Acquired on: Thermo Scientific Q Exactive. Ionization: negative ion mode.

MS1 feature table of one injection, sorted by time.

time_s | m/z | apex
660 | 521.983 | 5.4e4
666 | 535.084 | 1.2e5
672 | 105.955 | 6.0e4
672 | 140.963 | 1.9e5
672 | 122.033 | 1.6e5
674 | 83.049 | 4.6e4
675 | 141.071 | 2.0e5
675 | 121.032 | 4.9e4
675 | 105.955 | 4.9e4
676 | 83.050 | 3.3e4
677 | 96.939 | 9.9e4
677 | 83.001 | 4.5e4
678 | 115.004 | 5.2e4
679 | 141.070 | 1.9e5
679 | 265.057 | 4.7e4
679 | 156.999 | 7.5e4
679 | 98.974 | 6.0e4
680 | 105.955 | 6.0e4
682 | 140.964 | 1.9e5
682 | 83.001 | 4.7e4
685 | 105.955 | 5.2e4
687 | 227.101 | 7.9e4
689 | 155.874 | 5.5e4
689 | 98.974 | 5.2e4
691 | 156.999 | 7.4e4
693 | 83.049 | 4.0e4
695 | 96.939 | 8.3e4
695 | 105.955 | 5.2e4
696 | 98.974 | 4.8e4
699 | 181.947 | 4.5e4
699 | 98.974 | 4.5e4
700 | 156.999 | 7.4e4
703 | 141.071 | 1.9e5
706 | 83.050 | 3.1e4
706 | 105.955 | 5.4e4
707 | 140.963 | 1.9e5
708 | 96.939 | 6.9e4
709 | 141.071 | 1.9e5
709 | 97.000 | 9.2e4
710 | 156.999 | 7.9e4
711 | 98.974 | 4.6e4
712 | 105.955 | 5.5e4
716 | 96.939 | 7.1e4
717 | 140.964 | 1.9e5
717 | 83.001 | 4.5e4
717 | 105.955 | 4.5e4
718 | 148.907 | 7.0e4
719 | 83.049 | 4.3e4
721 | 105.955 | 6.2e4
721 | 83.001 | 3.8e4
721 | 141.070 | 1.8e5
724 | 148.906 | 6.0e4
724 | 140.963 | 1.9e5
726 | 96.939 | 6.7e4
726 | 105.955 | 4.9e4
728 | 141.071 | 1.8e5
728 | 97.000 | 6.4e4
728 | 105.955 | 5.0e4
728 | 96.940 | 4.4e4
729 | 148.906 | 6.0e4
729 | 83.049 | 4.7e4
733 | 140.964 | 1.8e5
735 | 123.989 | 4.1e4
735 | 181.135 | 3.4e4
735 | 141.070 | 1.6e5
736 | 140.963 | 1.9e5
736 | 96.939 | 6.8e4
736 | 83.001 | 4.9e4
738 | 148.906 | 5.8e4
739 | 141.071 | 2.0e5
739 | 277.129 | 4.8e4
740 | 105.955 | 5.7e4
742 | 273.134 | 3.2e4
742 | 140.963 | 2.2e5
742 | 242.176 | 5.4e4
743 | 96.939 | 7.9e4
743 | 105.955 | 6.2e4
744 | 215.092 | 7.1e4
744 | 180.924 | 6.2e4
744 | 83.001 | 4.8e4
744 | 148.906 | 5.9e4
745 | 231.087 | 4.8e4
745 | 260.892 | 4.2e4
747 | 141.071 | 2.1e5
747 | 83.049 | 4.7e4
747 | 218.006 | 7.3e4
747 | 203.093 | 3.8e4
748 | 156.999 | 6.6e4
748 | 201.077 | 5.0e4
750 | 96.960 | 2.1e5
750 | 105.955 | 6.2e4
752 | 233.103 | 4.2e4
754 | 140.963 | 2.3e5
754 | 156.998 | 7.0e4
755 | 161.082 | 3.5e4
755 | 158.989 | 4.3e4
756 | 141.071 | 2.2e5
756 | 156.998 | 8.1e4
757 | 236.971 | 3.6e4
758 | 148.906 | 7.3e4
